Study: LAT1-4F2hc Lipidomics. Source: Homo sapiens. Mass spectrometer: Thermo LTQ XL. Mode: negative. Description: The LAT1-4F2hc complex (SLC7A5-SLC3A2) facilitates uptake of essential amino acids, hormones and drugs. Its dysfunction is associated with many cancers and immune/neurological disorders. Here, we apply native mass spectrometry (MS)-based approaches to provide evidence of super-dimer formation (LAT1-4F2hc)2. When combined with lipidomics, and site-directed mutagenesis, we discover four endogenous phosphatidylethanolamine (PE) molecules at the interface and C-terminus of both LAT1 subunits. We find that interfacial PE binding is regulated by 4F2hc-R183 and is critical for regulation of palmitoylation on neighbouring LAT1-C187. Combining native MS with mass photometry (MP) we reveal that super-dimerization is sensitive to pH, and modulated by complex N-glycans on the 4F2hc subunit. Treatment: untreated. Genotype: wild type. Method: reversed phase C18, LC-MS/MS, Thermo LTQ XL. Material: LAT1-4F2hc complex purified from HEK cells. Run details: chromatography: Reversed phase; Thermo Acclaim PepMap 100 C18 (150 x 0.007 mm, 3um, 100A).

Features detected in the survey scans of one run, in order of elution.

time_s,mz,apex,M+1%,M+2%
732,1594.242,7.3e4,-,-
732,1620.563,6.7e4,-,-
732,852.347,6.0e4,-,-
732,1618.917,6.0e4,-,-
732,1393.478,5.8e4,67,70
732,1595.056,5.8e4,-,-
732,1268.676,5.6e4,-,-
741,1257.506,1.3e6,58,75
741,886.143,1.9e5,57,-
741,884.813,1.9e5,57,28
741,1596.667,1.5e5,-,-
741,1598.279,1.4e5,-,-
741,909.288,1.4e5,-,-
741,862.590,1.3e5,-,-
741,1654.720,1.1e5,-,-
741,1623.089,1.0e5,-,-
741,1115.516,8.7e4,65,-
741,909.951,8.4e4,-,-
741,1656.342,7.4e4,-,-
741,861.979,7.3e4,-,-
741,910.332,6.9e4,-,-
741,1652.163,6.6e4,-,-
741,899.505,6.5e4,-,-
741,863.554,6.1e4,-,-
741,861.373,5.6e4,-,-
741,1682.524,5.5e4,-,-
750,876.454,2.6e6,73,27
750,999.453,9.5e5,62,18
750,773.380,4.3e5,41,22
750,1317.462,2.1e5,53,33
750,1315.463,1.7e5,71,-
750,908.597,9.6e4,-,-
750,1241.594,8.9e4,60,-
750,1656.417,8.5e4,-,-
750,1599.890,8.4e4,-,-
750,863.230,8.4e4,-,-
750,898.175,7.7e4,-,-
750,884.843,7.1e4,-,-
750,1178.962,6.8e4,-,-
750,1624.737,6.5e4,-,-
750,886.114,6.4e4,48,-
750,1148.496,6.3e4,-,-
750,875.422,6.1e4,-,-
750,910.608,6.1e4,-,-
750,689.354,5.7e4,-,-
750,853.578,5.7e4,97,-
750,1657.958,5.5e4,-,-
750,1271.608,5.3e4,-,-
758,1205.616,2.2e5,57,-
758,1181.538,1.8e5,54,-
758,1367.531,1.6e5,60,-
758,884.150,5.5e4,-,-
758,1179.985,5.4e4,-,-
766,783.410,7.5e5,36,7
766,737.404,1.2e5,42,-
766,885.452,1.0e5,-,-
766,1191.604,6.9e4,-,-
766,1177.590,6.7e4,63,-
775,851.397,8.5e4,42,-
785,1183.537,5.8e4,60,-
785,1273.605,5.7e4,89,-
793,409.104,4.0e5,-,-
801,841.452,5.6e4,-,-
801,1263.660,5.5e4,76,-
819,1145.565,5.8e5,56,19
819,1069.379,7.3e4,50,57
819,1275.659,7.0e4,75,-
828,1001.392,1.8e5,-,-
828,1235.628,1.6e5,66,-
828,1111.418,1.3e5,55,16
828,1175.607,8.1e4,47,-
828,1179.404,6.0e4,41,-
835,953.464,4.0e6,56,17
835,943.435,1.3e6,45,22
835,1021.449,7.3e5,49,14
835,1011.420,5.1e5,43,24
835,1346.798,4.1e5,193,-
835,1043.430,2.0e5,51,20
835,929.501,1.3e5,46,-
835,1033.401,1.2e5,40,24
835,1079.408,1.1e5,52,31
835,1003.389,1.1e5,59,-
835,1375.776,1.0e5,150,-
835,1364.785,8.6e4,135,-
835,1089.436,8.5e4,43,-
835,991.364,8.3e4,-,-
835,1101.390,7.7e4,59,35
835,827.436,7.3e4,54,-
835,1357.787,7.1e4,174,-
844,885.478,1.2e7,44,15
844,875.451,5.2e6,-,-
844,839.474,2.9e6,54,13
844,1679.949,1.2e6,98,47
844,839.449,7.1e5,36,-
844,1747.936,4.2e5,99,48
844,1715.926,3.9e5,95,73
844,933.405,3.6e5,45,57
844,1737.906,2.2e5,97,73
844,605.154,1.3e5,40,-
844,566.340,1.2e5,27,-
844,907.454,8.6e4,-,-
844,975.443,8.1e4,61,-
844,967.477,7.5e4,-,-
844,1095.708,7.3e4,64,-
844,899.489,7.0e4,-,-
844,993.360,7.0e4,62,-
844,1815.921,6.8e4,117,61
844,902.463,6.6e4,-,-
844,1768.036,5.7e4,-,-
844,1137.367,5.3e4,-,-
853,1002.396,9.8e4,-,-
853,1773.882,8.0e4,100,86
853,1559.873,7.6e4,-,-
860,401.083,4.4e6,4,10
860,447.087,7.4e5,-,-
860,402.081,5.3e5,-,-
860,478.289,2.9e5,21,-
860,545.030,2.2e5,-,-
860,1844.038,1.1e5,105,57
860,437.058,7.8e4,-,-
868,543.051,9.2e5,14,9
868,485.134,1.2e5,-,-
868,1003.524,8.6e4,-,-
868,461.048,8.4e4,-,-
868,723.425,7.8e4,-,-
868,436.278,5.9e4,-,-
868,509.283,5.6e4,-,-
877,1003.562,1.3e7,50,16
877,1039.537,3.4e6,58,43
877,765.400,1.6e6,44,10
877,1071.546,1.1e6,50,13
877,755.371,9.4e5,40,21
877,1117.551,5.3e5,46,17
877,719.393,4.8e5,32,8
877,1107.523,4.3e5,46,32
877,1097.493,3.6e5,46,58
877,1139.533,2.8e5,48,-
877,1027.558,2.2e5,47,18
877,1207.518,1.4e5,85,19
877,1129.504,1.4e5,51,-
877,1061.516,1.2e5,48,31
877,425.253,1.2e5,-,-
877,1185.536,1.2e5,54,-
877,1197.491,1.0e5,57,-
877,1175.508,9.2e4,56,37
877,469.279,8.1e4,-,-
877,1165.480,6.1e4,-,-
886,887.513,7.2e5,40,8
886,420.284,4.4e5,18,25
886,833.386,2.3e5,38,9
886,511.338,1.1e5,-,-
886,430.312,7.9e4,-,-
886,823.357,6.3e4,48,-
886,1155.453,5.6e4,-,-
886,568.356,5.4e4,-,-
895,877.486,8.9e5,42,27
895,841.509,8.3e5,45,10
895,955.500,3.5e5,44,10
895,403.061,3.2e5,-,-
895,699.071,1.6e5,-,-
895,945.472,1.6e5,38,-
895,480.305,1.5e5,-,-
895,475.100,1.1e5,-,-
895,935.442,7.5e4,-,-
895,1023.485,7.2e4,41,-
895,617.068,7.0e4,-,-
895,599.314,6.7e4,-,-
902,557.104,4.5e6,28,14
902,485.064,2.7e6,22,10
902,557.473,1.4e5,30,-
902,469.033,9.1e4,-,-
910,571.488,1.3e5,36,-
918,473.279,7.2e5,31,-
918,441.297,3.1e5,23,-
918,457.292,2.8e5,22,-
918,463.302,2.6e5,31,-
918,667.525,1.0e5,37,-
918,439.281,9.2e4,23,-
918,458.325,7.2e4,-,-
925,641.087,5.8e6,30,15
925,543.052,3.4e6,27,14
925,585.505,1.1e6,42,7
925,669.079,3.6e5,-,-
925,625.054,3.2e5,18,-
925,449.162,8.5e4,17,28
925,459.191,7.8e4,21,-
925,517.149,6.6e4,18,31
925,489.273,6.1e4,-,-
925,507.120,5.5e4,-,-
933,825.101,3.4e6,43,24
933,797.109,1.2e6,46,17
933,659.050,3.8e5,-,-
933,661.047,1.6e5,-,-
942,815.074,2.0e6,-,-
942,817.072,1.2e6,-,-
942,1035.333,2.2e5,54,-
951,935.696,1.8e5,53,-
951,533.451,1.0e5,32,-
951,775.389,6.2e4,-,-
959,725.465,1.6e6,42,9
959,679.459,1.1e6,41,-
959,715.437,8.7e5,36,28
959,793.451,5.1e5,37,-
959,783.422,1.9e5,38,-
959,773.393,1.3e5,-,-
959,851.408,8.7e4,-,-
959,861.437,8.0e4,-,-
968,613.538,2.7e6,35,8
968,639.552,4.3e5,39,-
968,578.378,2.1e5,-,-
968,486.357,1.5e5,-,-
977,403.304,1.8e6,24,-
977,627.551,1.4e5,-,-
995,1399.790,4.5e5,69,-
995,1435.766,1.4e5,84,-
995,1278.572,7.4e4,-,-
1004,820.565,2.3e5,-,-
1004,641.568,1.3e5,42,-
1013,669.396,1.6e5,-,-
1013,419.236,1.0e5,-,-
1013,1367.740,9.2e4,85,-
1013,477.194,5.4e4,-,-
1022,567.531,9.3e4,-,-
1022,409.207,6.9e4,-,-
1031,1401.806,6.8e5,76,31
1031,1437.780,2.3e5,73,47
1041,1427.822,1.3e6,88,41
1041,722.494,1.1e6,44,9
1041,1463.797,4.8e5,74,51
1041,712.464,2.7e5,-,-
1041,790.479,2.3e5,-,-
1041,485.065,8.7e4,-,-
1041,1495.805,8.2e4,80,-
1041,557.104,7.2e4,-,-
1041,1521.753,7.0e4,-,-
1041,1523.753,6.1e4,-,-
1041,1531.784,5.4e4,-,-
1049,796.436,1.2e5,-,-
1057,748.509,2.5e6,42,10
1057,738.481,6.7e5,39,23
1057,816.495,5.4e5,40,-
1057,884.480,1.4e5,-,-
1057,874.452,9.2e4,-,-
1057,798.433,7.1e4,-,-
1057,409.308,6.6e4,-,-
1066,774.524,2.0e6,47,12
1066,764.495,5.5e5,42,21
1066,842.510,4.4e5,39,-
1066,832.481,1.8e5,39,21
1066,910.497,1.1e5,-,-
1066,822.450,1.0e5,38,54
1066,900.468,7.4e4,42,29
1075,624.400,1.2e6,42,35
1075,800.538,4.6e5,38,-
1075,651.417,1.3e5,-,-
1075,762.523,1.1e5,-,-
1075,868.525,6.4e4,-,-
1083,686.473,9.1e5,40,-
1083,483.345,8.2e5,38,-
1083,1429.835,2.6e5,84,32
1083,1466.814,9.1e4,-,-
1083,717.466,7.9e4,-,-
1083,788.538,6.1e4,-,-
1092,750.525,2.2e6,43,-
1092,740.496,5.7e5,40,-
1092,818.510,4.6e5,-,-
1092,712.487,1.7e5,-,-
1092,743.486,6.2e4,-,-
1099,747.561,8.0e5,38,8
1099,912.509,4.0e5,42,-
1099,824.466,2.9e5,40,61
1099,902.481,2.8e5,38,-
1099,737.531,1.7e5,-,-
1099,836.489,1.5e5,46,-
1099,1211.740,1.3e5,-,-
1099,980.496,1.0e5,-,-
1099,1472.045,7.9e4,-,-
1099,882.423,6.9e4,46,102
1107,776.540,6.3e6,44,11
1107,766.512,1.4e6,50,33
1107,844.524,1.2e6,51,12
1107,1508.076,5.7e5,-,-
1107,719.479,5.2e5,38,-
1107,1498.047,2.8e5,-,-
1107,716.517,1.9e5,38,-
1107,1556.005,1.3e5,69,-
1107,1582.015,8.0e4,-,-
1115,802.553,3.4e6,45,13
1115,745.497,1.2e6,48,9
1115,792.525,8.4e5,46,22
1115,870.538,7.7e5,-,-
1115,807.493,3.7e5,41,-
1115,852.475,7.9e4,-,-
1115,790.551,6.5e4,39,-
1115,851.482,6.5e4,-,-
1123,833.510,9.8e5,-,-
1123,828.567,2.8e5,-,-
1123,1242.912,2.7e5,-,-
1123,1216.897,1.9e5,-,-
1123,797.525,1.4e5,48,-
1123,818.537,1.1e5,48,-
1123,734.527,7.6e4,-,-
1131,688.486,1.5e6,44,-
1131,553.345,9.3e5,32,-
1131,771.509,2.3e5,40,-
1131,1473.050,5.8e4,-,-
1138,485.360,1.5e7,30,5
1138,714.502,5.4e6,39,9
1138,971.727,3.4e6,65,-
1138,531.364,1.7e6,40,5
1138,543.317,1.3e6,35,32
1138,772.458,7.5e5,37,-
1138,521.335,6.6e5,26,26
1138,859.523,5.0e5,-,-
1138,1502.052,3.3e5,106,51
1138,782.486,1.5e5,-,-
1138,758.489,1.5e5,35,-
1138,606.430,1.1e5,-,-
1138,1560.007,9.5e4,105,81
1138,750.513,9.4e4,-,-
1146,762.558,6.6e5,41,-
1146,760.541,1.8e5,-,-
1154,794.541,1.4e6,49,3
1154,740.517,6.3e5,39,-
1154,1244.926,2.7e5,75,-
1154,940.539,2.0e5,-,-
1154,778.554,1.3e5,-,-
1154,852.495,1.2e5,42,52
1154,1474.069,1.0e5,-,-
1154,1614.066,8.0e4,-,-
1162,804.570,9.1e6,45,11
1162,1590.153,1.6e6,103,48
1162,885.538,1.1e6,47,-
1162,872.553,1.0e6,53,-
1162,1580.122,3.0e5,90,69
1162,1658.135,1.6e5,109,-
1162,744.548,1.5e5,-,-
1162,1507.078,7.1e4,91,-
1162,819.585,6.6e4,-,-
1168,773.528,7.2e6,40,12
1168,830.584,4.1e6,46,13
1168,835.526,3.4e6,48,12
1168,820.554,5.4e5,44,21
1168,898.567,4.4e5,42,-
1168,1621.108,3.9e5,88,43
1168,1616.165,3.1e5,100,-
1168,1432.059,2.4e5,82,38
1168,1459.078,2.4e5,-,-
1168,1533.096,2.3e5,104,51
1168,1595.093,1.9e5,100,45
1168,1559.110,1.9e5,88,-
1168,844.597,7.2e4,-,-
1175,861.541,8.2e6,43,13
1175,672.492,1.6e6,44,-
1175,698.507,1.1e6,38,6
1175,1647.121,2.5e5,86,40
1175,740.478,1.3e5,34,-
1175,903.509,9.3e4,-,-
1175,841.511,7.5e4,-,-
1175,966.555,7.3e4,55,-
1182,766.531,3.0e5,-,-
1182,929.525,2.9e5,45,-
1182,919.496,2.4e5,51,-
1182,799.540,2.0e5,47,-
1182,856.598,1.5e5,48,-
1182,721.495,8.9e4,-,-
1182,756.463,8.3e4,-,-
1189,716.519,3.8e6,41,10
1189,747.512,2.9e6,45,10
1189,760.505,8.0e5,37,7
1189,784.502,3.8e5,38,-
1189,774.474,2.7e5,39,28
1189,778.543,1.4e5,40,-
1189,1502.099,1.4e5,99,51
1189,1528.110,8.8e4,-,-
1189,815.495,7.9e4,-,-
1189,1627.060,7.4e4,100,-
1189,808.501,7.0e4,41,-
1189,1476.082,6.0e4,-,-
1189,1526.023,5.6e4,-,-
1195,742.534,1.1e7,41,10
1195,786.521,1.2e6,49,10
1195,810.517,9.6e5,41,9
1195,1460.057,8.6e5,90,34
1195,788.572,8.0e5,46,-
1195,572.476,7.3e5,-,-
1195,800.488,6.8e5,41,24
1195,1482.036,3.8e5,87,-
1195,878.503,1.7e5,42,-
1195,1491.046,1.3e5,84,40
1195,868.473,1.0e5,-,-
1195,814.586,1.0e5,-,-
1195,856.558,9.7e4,-,-
1195,1568.010,7.4e4,-,-
1195,1576.035,5.3e4,-,-
1202,790.589,1.4e6,53,-
1202,780.560,2.9e5,-,-
1202,858.574,2.4e5,-,-
1202,816.603,2.4e5,47,-
1202,858.447,7.2e4,-,-
